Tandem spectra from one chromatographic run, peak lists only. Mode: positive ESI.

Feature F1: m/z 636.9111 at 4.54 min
{636.906, 100} / {633.933, 18} / {467.272, 18} / {201.127, 17} / {572.362, 17} / {570.708, 16} / {599.387, 12} / {280.125, 11} / {561.329, 11} / {313.024, 11} / {621.412, 11} / {89.057, 10} / {145.087, 10} / {427.840, 10} / {189.156, 9} / {566.716, 9} / {115.111, 9} / {602.337, 9}

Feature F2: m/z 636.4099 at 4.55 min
{636.412, 100} / {604.606, 16} / {311.191, 16} / {633.918, 16} / {89.059, 15} / {459.808, 15} / {633.032, 14} / {498.817, 14} / {87.079, 13} / {80.954, 13} / {143.107, 13} / {464.383, 12} / {502.219, 12} / {508.525, 12} / {473.200, 11} / {368.698, 10} / {346.194, 10} / {633.443, 10}

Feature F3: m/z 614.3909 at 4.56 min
{614.396, 100} / {119.067, 21} / {542.148, 15} / {603.882, 13} / {588.025, 11} / {145.127, 11} / {373.139, 10} / {116.080, 10} / {339.292, 10} / {101.055, 10} / {611.931, 10} / {279.187, 9} / {461.277, 9} / {579.269, 9} / {245.153, 9} / {177.086, 8} / {299.142, 8} / {599.253, 8}

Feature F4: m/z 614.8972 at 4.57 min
{614.898, 100} / {101.060, 15} / {507.305, 15} / {562.853, 14} / {418.088, 13} / {538.798, 13} / {89.055, 13} / {299.132, 13} / {482.778, 12} / {345.872, 12} / {292.828, 12} / {526.677, 11} / {593.279, 11} / {410.773, 11} / {287.141, 11} / {323.105, 11} / {521.286, 11} / {465.410, 10}

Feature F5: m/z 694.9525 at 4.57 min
{694.947, 100} / {191.122, 22} / {660.568, 19} / {387.255, 18} / {261.207, 16} / {147.097, 15} / {232.891, 14} / {389.804, 13} / {598.728, 13} / {692.379, 12} / {550.578, 11} / {306.957, 11} / {428.257, 11} / {528.374, 11} / {658.393, 11} / {693.385, 11} / {657.836, 10} / {481.717, 10}

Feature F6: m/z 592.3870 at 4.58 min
{592.383, 100} / {133.087, 15} / {147.098, 13} / {574.582, 10} / {255.858, 9} / {323.280, 9} / {590.351, 9} / {385.271, 8} / {208.125, 8} / {464.485, 8} / {479.008, 7} / {496.698, 7} / {382.253, 7} / {540.132, 7} / {551.275, 7} / {537.273, 7} / {589.410, 7} / {590.014, 7}

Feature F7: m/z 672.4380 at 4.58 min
{672.435, 100} / {395.346, 14} / {190.152, 13} / {613.194, 12} / {516.867, 12} / {419.186, 11} / {488.760, 11} / {178.879, 10} / {179.113, 10} / {590.711, 10} / {189.151, 10} / {640.621, 10} / {337.231, 9} / {338.285, 9} / {133.082, 9} / {558.071, 8} / {407.002, 8} / {431.209, 8}

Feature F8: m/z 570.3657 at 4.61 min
{570.365, 100} / {310.688, 13} / {505.759, 13} / {157.081, 12} / {346.224, 12} / {105.057, 12} / {419.161, 12} / {209.792, 11} / {502.872, 11} / {129.083, 11} / {253.850, 11} / {568.365, 11} / {209.020, 10} / {447.303, 10} / {521.703, 10} / {528.271, 10} / {135.047, 10} / {158.965, 10}

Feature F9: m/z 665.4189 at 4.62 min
{665.423, 100} / {622.025, 14} / {663.454, 13} / {662.394, 12} / {201.115, 11} / {339.849, 11} / {455.940, 11} / {524.241, 11} / {208.125, 11} / {270.876, 10} / {621.949, 10} / {161.123, 9} / {600.204, 9} / {110.061, 9} / {283.026, 9} / {145.124, 8} / {621.325, 8} / {438.842, 8}

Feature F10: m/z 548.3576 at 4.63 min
{548.354, 100} / {536.377, 13} / {216.930, 12} / {251.156, 10} / {410.736, 10} / {201.093, 10} / {115.135, 9} / {489.793, 9} / {245.910, 9} / {461.725, 8} / {482.283, 8} / {147.099, 8} / {531.937, 8} / {211.988, 7} / {262.919, 7} / {208.890, 6} / {431.372, 6} / {463.191, 6}

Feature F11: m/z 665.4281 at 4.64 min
{665.427, 100} / {399.274, 14} / {177.132, 13} / {393.199, 11} / {89.043, 11} / {159.123, 11} / {296.691, 11} / {194.125, 10} / {593.504, 10} / {622.026, 10} / {87.046, 10} / {611.447, 10} / {101.097, 10} / {567.263, 10} / {249.174, 9} / {540.724, 9} / {662.927, 8} / {538.024, 8}

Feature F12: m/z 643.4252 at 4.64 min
{643.420, 100} / {89.060, 32} / {600.767, 31} / {641.724, 30} / {146.128, 28} / {511.753, 25} / {582.997, 24} / {425.829, 24} / {197.033, 22} / {199.186, 22} / {556.608, 22} / {89.029, 21} / {186.124, 21} / {230.152, 21} / {628.163, 21} / {238.908, 19} / {517.692, 19} / {129.102, 19}

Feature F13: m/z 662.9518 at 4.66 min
{622.032, 100} / {660.749, 87} / {135.085, 81} / {253.159, 79} / {617.011, 70} / {186.122, 69} / {324.189, 69} / {153.070, 63} / {416.966, 60} / {331.206, 58} / {629.434, 58} / {179.115, 55} / {266.183, 55} / {614.734, 54} / {89.058, 51} / {355.188, 51} / {133.090, 49} / {494.833, 49}

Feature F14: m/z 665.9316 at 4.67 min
{665.930, 100} / {622.016, 37} / {664.411, 29} / {253.144, 28} / {524.327, 26} / {229.146, 25} / {401.204, 25} / {662.953, 25} / {133.082, 23} / {424.906, 23} / {295.179, 23} / {193.132, 22} / {651.135, 20} / {184.890, 18} / {279.229, 18} / {363.777, 17} / {637.369, 17} / {254.810, 15}

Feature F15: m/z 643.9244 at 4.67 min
{643.919, 100} / {186.123, 13} / {173.154, 12} / {228.207, 12} / {367.911, 11} / {399.187, 10} / {387.149, 10} / {101.102, 10} / {605.609, 10} / {641.905, 10} / {191.126, 9} / {398.975, 9} / {640.934, 9} / {115.115, 9} / {319.218, 9} / {343.900, 9} / {201.131, 8} / {469.734, 8}

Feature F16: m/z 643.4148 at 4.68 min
{643.414, 100} / {203.164, 15} / {533.955, 8} / {194.133, 8} / {346.021, 6} / {401.858, 6} / {556.130, 6} / {641.354, 6} / {641.433, 6} / {193.127, 5} / {506.090, 5} / {143.103, 5} / {606.279, 5} / {577.353, 5} / {604.287, 5} / {307.217, 5} / {471.960, 5} / {641.392, 4}

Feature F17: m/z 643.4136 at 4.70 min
{643.414, 100} / {159.138, 7} / {433.272, 7} / {527.276, 7} / {624.497, 7} / {147.104, 7} / {80.949, 7} / {250.972, 7} / {561.034, 7} / {640.336, 6} / {475.291, 6} / {328.943, 6} / {579.284, 6} / {422.251, 5} / {363.305, 5} / {588.376, 5} / {450.210, 5} / {588.519, 5}

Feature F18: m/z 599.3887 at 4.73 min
{599.389, 100} / {313.154, 19} / {339.290, 16} / {562.847, 8} / {597.364, 8} / {145.091, 7} / {245.153, 7} / {457.184, 7} / {203.165, 7} / {429.269, 7} / {116.117, 6} / {228.108, 6} / {424.232, 6} / {172.113, 6} / {455.261, 6} / {262.037, 6} / {330.824, 6} / {437.203, 6}

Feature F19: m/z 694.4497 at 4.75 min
{694.446, 100} / {249.127, 11} / {131.106, 9} / {282.177, 9} / {215.144, 8} / {339.148, 8} / {606.701, 8} / {555.337, 8} / {691.375, 7} / {194.120, 7} / {404.016, 7} / {373.213, 6} / {536.726, 6} / {127.085, 6} / {354.719, 6} / {475.293, 6} / {284.275, 6} / {103.074, 6}

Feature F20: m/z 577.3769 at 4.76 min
{577.376, 100} / {173.151, 12} / {159.136, 11} / {566.905, 11} / {256.816, 10} / {339.241, 10} / {145.125, 9} / {295.201, 9} / {551.144, 9} / {554.926, 9} / {82.945, 8} / {401.767, 8} / {533.348, 8} / {561.004, 8} / {274.185, 8} / {177.118, 8} / {398.815, 8} / {344.860, 7}

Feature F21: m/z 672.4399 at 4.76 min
{101.058, 100} / {670.427, 71} / {418.174, 52} / {101.099, 51} / {435.116, 51} / {149.119, 48} / {281.243, 48} / {251.919, 44} / {145.085, 42} / {669.185, 42} / {129.091, 39} / {195.004, 39} / {234.141, 39} / {442.203, 39} / {516.338, 39} / {561.334, 38} / {377.235, 36} / {509.746, 31}

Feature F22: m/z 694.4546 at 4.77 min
{694.451, 100} / {311.224, 11} / {411.219, 9} / {642.069, 8} / {315.245, 8} / {691.398, 8} / {90.062, 7} / {235.153, 7} / {658.437, 7} / {213.105, 7} / {649.968, 7} / {247.932, 7} / {517.290, 7} / {657.442, 7} / {692.954, 7} / {612.410, 6} / {615.056, 6} / {252.152, 6}

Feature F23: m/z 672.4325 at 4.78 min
{672.429, 100} / {594.758, 13} / {310.253, 11} / {193.133, 10} / {307.218, 10} / {669.431, 9} / {94.860, 9} / {646.321, 9} / {653.555, 9} / {156.986, 8} / {91.922, 8} / {439.284, 8} / {510.369, 8} / {623.982, 8} / {591.657, 7} / {612.411, 7} / {669.950, 7} / {227.870, 7}

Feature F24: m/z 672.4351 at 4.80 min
{672.432, 100} / {415.913, 12} / {670.346, 11} / {575.190, 10} / {670.419, 10} / {144.004, 10} / {670.462, 9} / {580.908, 9} / {651.859, 8} / {405.797, 8} / {336.686, 8} / {480.205, 7} / {142.084, 7} / {262.866, 7} / {639.404, 7} / {117.055, 7} / {292.897, 7} / {441.305, 7}

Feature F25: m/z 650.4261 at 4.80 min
{650.426, 100} / {237.157, 17} / {645.319, 17} / {149.119, 15} / {187.117, 14} / {295.185, 13} / {205.146, 13} / {282.135, 12} / {638.067, 12} / {83.020, 11} / {214.117, 11} / {481.266, 11} / {574.283, 10} / {633.326, 10} / {647.403, 10} / {647.660, 10} / {147.101, 10} / {387.204, 10}

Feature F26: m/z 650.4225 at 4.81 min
{650.421, 100} / {557.341, 14} / {648.742, 12} / {246.149, 12} / {413.047, 11} / {176.993, 10} / {434.706, 10} / {333.224, 9} / {499.069, 9} / {647.396, 9} / {502.090, 9} / {648.458, 9} / {189.149, 9} / {536.341, 9} / {567.109, 9} / {345.228, 8} / {454.779, 8} / {117.088, 8}

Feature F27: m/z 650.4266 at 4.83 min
{650.417, 100} / {648.364, 20} / {444.070, 18} / {143.069, 16} / {610.385, 14} / {176.109, 13} / {348.884, 12} / {474.354, 12} / {471.177, 11} / {147.101, 11} / {236.883, 11} / {624.382, 11} / {515.476, 11} / {523.953, 11} / {375.233, 10} / {450.763, 10} / {469.255, 10} / {562.982, 10}

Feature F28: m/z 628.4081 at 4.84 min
{628.415, 100} / {317.217, 13} / {494.728, 13} / {230.856, 12} / {610.781, 12} / {317.972, 11} / {185.888, 10} / {355.211, 10} / {356.843, 10} / {521.195, 10} / {187.112, 10} / {394.969, 10} / {455.354, 10} / {130.087, 9} / {147.100, 9} / {439.816, 9} / {543.025, 9} / {503.234, 9}

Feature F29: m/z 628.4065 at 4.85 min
{628.405, 100} / {193.132, 21} / {209.131, 16} / {288.197, 15} / {159.136, 13} / {626.057, 12} / {131.068, 12} / {625.931, 12} / {214.118, 12} / {602.411, 11} / {118.092, 11} / {552.433, 11} / {556.741, 11} / {626.714, 11} / {101.079, 10} / {89.060, 10} / {277.161, 10} / {295.124, 10}

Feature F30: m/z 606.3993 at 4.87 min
{606.399, 100} / {208.120, 22} / {191.128, 15} / {281.203, 14} / {186.121, 13} / {582.662, 13} / {461.268, 13} / {270.977, 12} / {352.139, 12} / {442.859, 12} / {587.383, 12} / {587.426, 12} / {566.180, 12} / {566.711, 11} / {139.113, 11} / {484.677, 11} / {559.138, 11} / {253.144, 11}

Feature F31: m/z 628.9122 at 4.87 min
{628.909, 100} / {337.229, 30} / {299.145, 27} / {570.359, 24} / {219.154, 24} / {145.087, 23} / {217.157, 22} / {275.221, 21} / {299.268, 21} / {87.043, 20} / {540.684, 20} / {346.949, 18} / {370.186, 18} / {316.182, 17} / {305.248, 16} / {400.759, 16} / {515.011, 16} / {509.136, 15}

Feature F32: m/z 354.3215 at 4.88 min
{331.303, 100} / {354.320, 13} / {101.041, 12} / {295.285, 11} / {145.102, 10} / {332.308, 10} / {313.296, 9} / {117.073, 9} / {149.098, 8} / {157.145, 8} / {314.300, 7} / {331.257, 7} / {131.074, 7} / {127.093, 6} / {317.246, 6} / {324.146, 6} / {230.140, 6} / {306.790, 6}

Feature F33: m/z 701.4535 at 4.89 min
{701.451, 100} / {644.007, 29} / {678.175, 15} / {677.217, 13} / {588.190, 12} / {145.086, 10} / {403.006, 10} / {175.099, 9} / {672.922, 9} / {184.887, 9} / {243.104, 9} / {659.511, 9} / {454.653, 8} / {502.676, 8} / {645.021, 8} / {693.474, 8} / {695.645, 8} / {103.072, 8}

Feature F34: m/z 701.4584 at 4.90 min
{701.456, 100} / {644.018, 11} / {133.090, 10} / {675.954, 9} / {145.120, 9} / {205.136, 9} / {158.989, 9} / {404.183, 8} / {698.625, 8} / {190.902, 7} / {401.064, 7} / {586.567, 7} / {383.179, 7} / {205.048, 7} / {413.945, 7} / {579.039, 7} / {635.560, 7} / {643.966, 7}

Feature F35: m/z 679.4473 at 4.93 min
{295.212, 100} / {115.118, 86} / {136.922, 83} / {285.988, 83} / {287.695, 76} / {231.121, 67} / {415.997, 67} / {145.082, 65} / {331.731, 65} / {447.161, 64} / {509.305, 64} / {219.156, 60} / {133.086, 59} / {412.168, 59} / {514.377, 59} / {173.057, 57} / {547.989, 57} / {619.704, 57}

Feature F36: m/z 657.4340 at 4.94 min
{657.430, 100} / {326.191, 12} / {293.217, 12} / {219.912, 12} / {522.809, 9} / {80.945, 9} / {117.089, 9} / {632.999, 9} / {146.132, 8} / {508.680, 8} / {320.862, 8} / {376.800, 8} / {646.941, 8} / {359.246, 8} / {452.725, 8} / {463.955, 8} / {655.413, 7} / {308.811, 7}

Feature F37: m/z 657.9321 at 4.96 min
{657.927, 100} / {498.310, 29} / {616.150, 29} / {594.402, 28} / {507.332, 26} / {309.227, 25} / {634.182, 22} / {270.705, 21} / {611.716, 21} / {153.126, 18} / {638.357, 18} / {639.434, 17} / {586.050, 17} / {587.367, 17} / {253.171, 16} / {538.655, 16} / {348.817, 15} / {541.676, 14}

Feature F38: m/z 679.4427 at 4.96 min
{679.439, 100} / {676.980, 14} / {244.172, 12} / {231.123, 11} / {257.145, 10} / {623.238, 10} / {191.125, 9} / {263.922, 9} / {268.822, 8} / {315.004, 8} / {596.601, 8} / {309.075, 8} / {675.831, 8} / {350.777, 8} / {615.872, 8} / {348.943, 7} / {580.107, 7} / {641.216, 7}

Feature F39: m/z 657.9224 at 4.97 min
{657.929, 100} / {288.710, 18} / {572.773, 18} / {237.006, 17} / {656.416, 17} / {616.733, 16} / {311.716, 15} / {80.946, 14} / {103.072, 14} / {449.217, 14} / {655.461, 14} / {132.111, 13} / {252.166, 13} / {209.917, 13} / {655.908, 13} / {446.729, 12} / {630.723, 12} / {654.943, 12}

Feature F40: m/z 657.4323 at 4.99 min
{297.243, 100} / {639.078, 95} / {87.086, 90} / {191.123, 90} / {279.231, 90} / {209.051, 83} / {428.220, 83} / {483.773, 83} / {602.377, 83} / {547.303, 80} / {576.863, 80} / {171.104, 78} / {185.004, 78} / {203.164, 78} / {83.022, 76} / {637.919, 76} / {374.142, 66} / {496.433, 63}

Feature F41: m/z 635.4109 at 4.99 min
{635.412, 100} / {266.185, 15} / {633.442, 14} / {475.371, 13} / {143.107, 13} / {489.143, 11} / {175.133, 10} / {441.776, 10} / {205.149, 10} / {333.230, 10} / {525.789, 10} / {447.670, 9} / {288.158, 9} / {569.187, 9} / {593.450, 9} / {359.204, 8} / {332.974, 8} / {304.192, 8}

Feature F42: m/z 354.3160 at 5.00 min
{354.319, 100} / {331.309, 31} / {99.061, 24} / {295.286, 19} / {313.293, 15} / {267.253, 13} / {146.102, 13} / {330.834, 13} / {113.076, 12} / {175.127, 12} / {107.054, 10} / {75.023, 10} / {314.293, 10} / {117.071, 10} / {259.228, 10} / {127.092, 9} / {221.238, 9} / {129.071, 9}

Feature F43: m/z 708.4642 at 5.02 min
{708.460, 100} / {706.119, 17} / {89.066, 16} / {531.335, 15} / {684.758, 15} / {103.073, 15} / {159.145, 13} / {90.063, 13} / {193.133, 12} / {115.107, 12} / {251.199, 12} / {133.083, 12} / {175.135, 12} / {628.618, 12} / {644.017, 11} / {233.171, 11} / {522.679, 11} / {705.967, 11}

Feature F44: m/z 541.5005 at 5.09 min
{541.500, 100} / {538.297, 14} / {125.021, 11} / {501.250, 10} / {539.375, 9} / {502.242, 9} / {128.099, 9} / {491.307, 9} / {112.987, 8} / {265.860, 8} / {229.068, 7} / {477.751, 7} / {523.482, 7} / {97.099, 7} / {483.227, 7} / {520.407, 7} / {241.159, 6} / {273.167, 6}

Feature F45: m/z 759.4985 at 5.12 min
{759.499, 100} / {184.073, 46} / {450.323, 13} / {177.115, 12} / {755.518, 12} / {331.188, 11} / {703.351, 10} / {236.155, 10} / {315.189, 10} / {386.227, 9} / {473.277, 9} / {402.967, 9} / {135.084, 9} / {474.296, 9} / {610.329, 9} / {757.972, 9} / {415.881, 8} / {446.716, 8}

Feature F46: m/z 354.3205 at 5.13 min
{331.304, 100} / {332.313, 49} / {354.322, 42} / {313.282, 35} / {147.084, 27} / {101.039, 25} / {127.093, 16} / {113.077, 16} / {141.114, 13} / {295.300, 12} / {314.287, 12} / {349.306, 12} / {350.318, 11} / {79.010, 10} / {125.136, 10} / {131.092, 10} / {132.086, 10} / {334.196, 10}

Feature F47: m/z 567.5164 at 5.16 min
{567.520, 100} / {327.343, 21} / {331.160, 18} / {565.569, 15} / {299.302, 14} / {311.160, 14} / {451.975, 13} / {542.196, 12} / {550.489, 12} / {117.075, 11} / {138.097, 10} / {299.197, 10} / {309.136, 10} / {523.264, 10} / {209.067, 10} / {355.180, 10} / {407.270, 9} / {295.126, 9}

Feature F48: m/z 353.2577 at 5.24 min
{331.304, 100} / {332.316, 33} / {77.006, 33} / {313.292, 29} / {131.089, 20} / {295.282, 19} / {209.176, 17} / {225.020, 16} / {280.908, 16} / {295.224, 14} / {168.946, 14} / {333.310, 14} / {199.030, 13} / {252.280, 12} / {314.302, 11} / {349.288, 11} / {75.026, 11} / {153.159, 10}

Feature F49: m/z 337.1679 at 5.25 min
{337.169, 100} / {185.013, 28} / {239.059, 19} / {170.998, 18} / {213.020, 16} / {174.992, 16} / {199.027, 15} / {189.007, 15} / {335.150, 14} / {184.991, 13} / {201.000, 13} / {227.040, 13} / {241.078, 13} / {183.000, 12} / {199.000, 12} / {167.037, 12} / {172.991, 12} / {191.002, 11}

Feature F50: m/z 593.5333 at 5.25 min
{593.536, 100} / {575.530, 59} / {279.235, 19} / {575.454, 16} / {591.401, 14} / {576.530, 13} / {577.532, 12} / {591.433, 12} / {147.109, 11} / {280.229, 10} / {590.398, 10} / {323.248, 9} / {195.127, 8} / {408.375, 8} / {591.346, 8} / {223.143, 7} / {353.273, 7} / {577.857, 7}

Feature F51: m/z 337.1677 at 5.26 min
{337.168, 100} / {239.058, 42} / {185.012, 25} / {335.152, 20} / {225.040, 18} / {170.996, 15} / {191.003, 14} / {189.008, 13} / {174.991, 11} / {165.018, 11} / {167.035, 10} / {169.017, 10} / {142.999, 9} / {197.007, 9} / {199.003, 9} / {227.036, 9} / {171.024, 7} / {203.025, 7}

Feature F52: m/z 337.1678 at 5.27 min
{337.167, 100} / {225.043, 23} / {189.003, 22} / {239.063, 15} / {170.997, 14} / {215.019, 11} / {203.019, 9} / {199.025, 8} / {167.019, 8} / {223.026, 8} / {243.053, 7} / {172.986, 7} / {194.999, 7} / {209.014, 6} / {198.999, 6} / {191.001, 6} / {215.040, 6} / {253.067, 5}

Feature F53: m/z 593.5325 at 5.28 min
{593.534, 100} / {575.522, 32} / {576.524, 18} / {591.387, 12} / {574.466, 9} / {590.421, 8} / {453.303, 8} / {345.984, 7} / {284.902, 7} / {153.121, 6} / {341.251, 6} / {575.474, 6} / {292.255, 6} / {237.154, 5} / {333.158, 5} / {306.152, 5} / {151.043, 5} / {403.362, 5}

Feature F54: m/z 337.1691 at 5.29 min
{337.166, 100} / {239.064, 29} / {335.154, 18} / {199.024, 17} / {225.040, 16} / {189.005, 14} / {203.022, 13} / {184.980, 12} / {229.038, 11} / {185.011, 10} / {170.995, 10} / {153.022, 9} / {243.056, 9} / {199.001, 8} / {190.997, 7} / {112.992, 7} / {193.029, 7} / {201.029, 7}

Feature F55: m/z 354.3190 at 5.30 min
{331.300, 100} / {313.300, 39} / {332.304, 30} / {147.084, 24} / {129.073, 18} / {157.112, 13} / {212.203, 13} / {193.158, 12} / {95.018, 12} / {75.024, 10} / {124.076, 10} / {331.265, 10} / {117.077, 9} / {81.068, 9} / {315.232, 9} / {113.076, 9} / {127.094, 8} / {137.062, 8}

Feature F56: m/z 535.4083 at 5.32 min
{339.251, 100} / {533.380, 38} / {533.675, 38} / {533.352, 25} / {393.371, 23} / {265.222, 23} / {221.230, 18} / {283.189, 18} / {258.811, 18} / {283.108, 17} / {521.413, 17} / {487.245, 17} / {277.205, 16} / {82.942, 16} / {435.313, 16} / {501.248, 16} / {377.263, 15} / {422.308, 15}

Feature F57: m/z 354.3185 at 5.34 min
{331.304, 100} / {313.301, 48} / {332.305, 36} / {131.087, 25} / {314.294, 24} / {77.004, 23} / {185.173, 16} / {84.086, 14} / {99.063, 14} / {153.168, 13} / {243.204, 13} / {243.116, 12} / {285.260, 12} / {113.079, 11} / {83.083, 11} / {159.123, 11} / {230.154, 11} / {147.082, 11}

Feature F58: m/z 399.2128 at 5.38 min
{399.214, 100} / {115.963, 18} / {397.338, 16} / {149.902, 13} / {126.964, 12} / {276.783, 12} / {360.259, 11} / {299.883, 11} / {143.008, 8} / {155.089, 8} / {397.272, 8} / {251.233, 8} / {363.306, 8} / {379.335, 8} / {151.154, 7} / {83.049, 7} / {203.004, 7} / {123.833, 6}

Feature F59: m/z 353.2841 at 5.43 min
{331.300, 100} / {313.296, 83} / {332.307, 75} / {261.235, 47} / {351.223, 45} / {349.267, 42} / {131.093, 41} / {312.282, 39} / {295.282, 38} / {351.185, 34} / {203.192, 32} / {159.034, 31} / {309.324, 30} / {314.298, 30} / {153.052, 30} / {155.039, 30} / {90.052, 28} / {159.087, 28}

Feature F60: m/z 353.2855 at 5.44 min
{353.284, 100} / {174.989, 17} / {351.235, 15} / {349.184, 14} / {331.304, 12} / {331.273, 9} / {349.210, 9} / {173.010, 8} / {257.086, 8} / {141.944, 7} / {310.349, 7} / {141.109, 7} / {311.153, 7} / {334.286, 7} / {77.001, 7} / {117.076, 6} / {213.038, 6} / {331.182, 6}

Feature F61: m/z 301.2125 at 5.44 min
{301.213, 100} / {258.250, 17} / {257.251, 5} / {276.260, 5} / {85.102, 3} / {259.267, 3} / {92.011, 3} / {240.247, 3} / {181.151, 3} / {178.168, 3} / {277.266, 2} / {258.215, 2} / {124.122, 2} / {238.218, 2} / {86.102, 2} / {123.106, 2} / {217.889, 2} / {200.955, 2}

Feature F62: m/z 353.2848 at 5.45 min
{353.281, 100} / {331.309, 31} / {331.175, 12} / {349.313, 10} / {311.158, 9} / {177.010, 9} / {349.202, 9} / {199.027, 8} / {332.302, 8} / {195.065, 7} / {291.308, 7} / {313.169, 7} / {129.070, 6} / {311.271, 6} / {173.014, 5} / {319.303, 5} / {82.941, 5} / {133.105, 5}

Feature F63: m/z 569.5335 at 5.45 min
{569.533, 100} / {551.528, 4} / {566.445, 3} / {567.396, 3} / {552.525, 2} / {566.566, 2} / {296.283, 2} / {317.249, 2} / {311.318, 2} / {550.459, 2} / {553.537, 2} / {168.977, 2} / {266.226, 2} / {299.245, 2} / {398.052, 2} / {273.227, 1} / {550.044, 1} / {331.181, 1}

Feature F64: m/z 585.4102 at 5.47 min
{361.232, 100} / {585.410, 91} / {327.226, 16} / {362.236, 12} / {583.389, 9} / {328.228, 5}

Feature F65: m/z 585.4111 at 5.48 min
{361.233, 100} / {585.410, 75} / {362.239, 24} / {583.398, 5}

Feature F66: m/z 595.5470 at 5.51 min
{595.550, 100} / {391.208, 14} / {578.544, 13} / {577.540, 11} / {123.116, 7} / {392.202, 7} / {593.424, 6} / {393.188, 6} / {109.099, 5} / {593.482, 5} / {575.476, 5} / {293.167, 5} / {511.274, 5} / {425.330, 4} / {557.456, 4} / {225.049, 4} / {539.453, 4} / {373.182, 4}

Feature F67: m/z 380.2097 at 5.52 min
{357.197, 100} / {339.187, 77} / {341.176, 24} / {189.005, 24} / {359.188, 22} / {185.011, 19} / {170.994, 17} / {174.989, 17} / {199.030, 16} / {340.187, 14} / {217.040, 12} / {358.202, 11} / {380.209, 11} / {237.119, 11} / {241.078, 10} / {209.082, 10} / {299.127, 10} / {195.066, 10}

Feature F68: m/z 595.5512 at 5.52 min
{595.550, 100} / {391.196, 12} / {393.189, 9} / {577.542, 8} / {578.548, 8} / {592.450, 7} / {593.421, 6} / {325.257, 6} / {247.244, 5} / {392.202, 5} / {575.469, 4} / {592.410, 4} / {262.035, 4} / {576.465, 4} / {339.163, 4} / {577.475, 4} / {579.543, 4} / {308.089, 4}

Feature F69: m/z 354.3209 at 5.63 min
{331.309, 100} / {314.284, 24} / {247.103, 16} / {123.040, 14} / {295.687, 13} / {189.009, 13} / {315.299, 13} / {313.296, 12} / {155.125, 12} / {334.864, 12} / {127.096, 11} / {271.251, 11} / {336.318, 11} / {98.978, 11} / {117.073, 11} / {327.911, 10} / {99.063, 10} / {267.255, 10}

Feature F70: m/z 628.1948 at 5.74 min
{371.101, 100} / {355.069, 85} / {356.078, 65} / {373.100, 63} / {223.067, 50} / {281.052, 43} / {391.194, 35} / {430.088, 35} / {445.136, 29} / {357.069, 28} / {372.103, 27} / {225.045, 25} / {625.395, 25} / {286.009, 24} / {358.072, 24} / {299.062, 23} / {392.310, 21} / {573.985, 21}

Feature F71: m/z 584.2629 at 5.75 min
{299.140, 100} / {584.262, 35} / {286.132, 21} / {300.143, 18} / {297.124, 8} / {287.136, 5}

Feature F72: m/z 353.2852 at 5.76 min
{353.282, 100} / {331.306, 14} / {167.194, 5} / {83.078, 4} / {197.090, 4} / {165.953, 4} / {114.083, 4} / {168.942, 3} / {313.290, 3} / {349.811, 3} / {253.237, 3} / {305.296, 3} / {338.136, 2} / {215.099, 2} / {351.218, 2} / {332.298, 2} / {147.079, 2} / {269.222, 1}

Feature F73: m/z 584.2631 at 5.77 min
{299.140, 100} / {584.263, 37} / {300.143, 18} / {286.132, 17} / {297.123, 5}

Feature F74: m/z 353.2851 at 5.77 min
{353.283, 100} / {124.084, 8} / {331.302, 8} / {121.067, 5} / {75.024, 5} / {88.988, 5} / {325.117, 4} / {89.043, 4} / {88.951, 4} / {193.159, 3} / {307.167, 3} / {237.147, 3} / {335.143, 3} / {349.312, 3} / {351.214, 3} / {313.297, 3} / {242.104, 2} / {150.916, 2}

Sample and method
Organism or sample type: Homo sapiens
Instrument: maXis
Preparation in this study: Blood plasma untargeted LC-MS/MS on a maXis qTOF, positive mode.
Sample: method: LC-MS/MS positive mode maXis; time: 000 min after dosing; treatment: probe drugs (omeprazole, dextromethorphan, caffeine, midazolam); clinical group: before antibiotics; material: blood plasma
Project: INN - Drug Metabolism Blood
Accession: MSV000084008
